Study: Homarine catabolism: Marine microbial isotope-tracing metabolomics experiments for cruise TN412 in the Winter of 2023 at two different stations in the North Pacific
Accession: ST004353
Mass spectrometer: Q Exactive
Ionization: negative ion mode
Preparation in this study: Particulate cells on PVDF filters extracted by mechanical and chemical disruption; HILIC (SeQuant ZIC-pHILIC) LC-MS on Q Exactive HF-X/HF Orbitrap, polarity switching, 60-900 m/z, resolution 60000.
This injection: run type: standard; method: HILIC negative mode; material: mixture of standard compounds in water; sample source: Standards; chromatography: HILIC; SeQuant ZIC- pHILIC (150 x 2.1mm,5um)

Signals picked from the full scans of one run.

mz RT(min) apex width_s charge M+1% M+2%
152.082 0.22 6.2e4 25 - - -
146.071 0.24 5.9e5 14 - - -
173.083 0.24 5.1e5 24 - - -
184.062 0.24 2.5e5 27 - - -
146.035 0.24 2.4e5 10 - - -
164.082 0.24 2.0e5 17 - - -
133.059 0.24 1.9e5 24 - - -
229.084 0.24 9.6e4 22 - - -
129.045 0.24 9.4e4 16 - - -
199.081 0.24 5.7e4 12 - - -
226.110 0.24 5.6e4 15 - - -
125.035 0.25 2.2e5 24 - - -
216.089 0.25 2.1e5 13 - - -
191.093 0.25 1.6e5 23 - - -
255.100 0.25 8.4e4 22 - - -
96.056 0.27 5.2e5 18 - - -
148.062 0.27 2.0e5 13 - - -
137.071 0.27 1.2e5 14 - - -
119.048 0.27 1.1e5 13 - - -
199.062 0.27 8.2e4 22 - - -
144.043 0.27 8.1e4 12 - - -
148.070 0.27 7.8e4 15 - - -
107.060 0.27 7.7e4 9 - - -
160.087 0.27 7.2e4 8 - - -
134.046 0.27 6.6e4 21 - - -
186.067 0.27 5.9e4 8 - - -
176.065 0.27 5.6e4 14 - - -
172.062 0.28 5.0e5 17 - - -
138.066 0.28 4.9e5 16 - - -
108.056 0.28 4.8e5 16 - - -
177.078 0.28 4.5e5 19 - - -
189.078 0.28 4.2e5 27 1 10 -
165.077 0.28 2.7e5 17 - - -
174.078 0.28 2.5e5 8 - - -
190.073 0.28 2.3e5 15 - - -
185.083 0.28 2.3e5 14 - - -
203.093 0.28 1.5e5 13 - - -
196.062 0.28 1.5e5 17 - - -
176.057 0.28 1.1e5 14 - - -
108.032 0.28 8.0e4 9 - - -
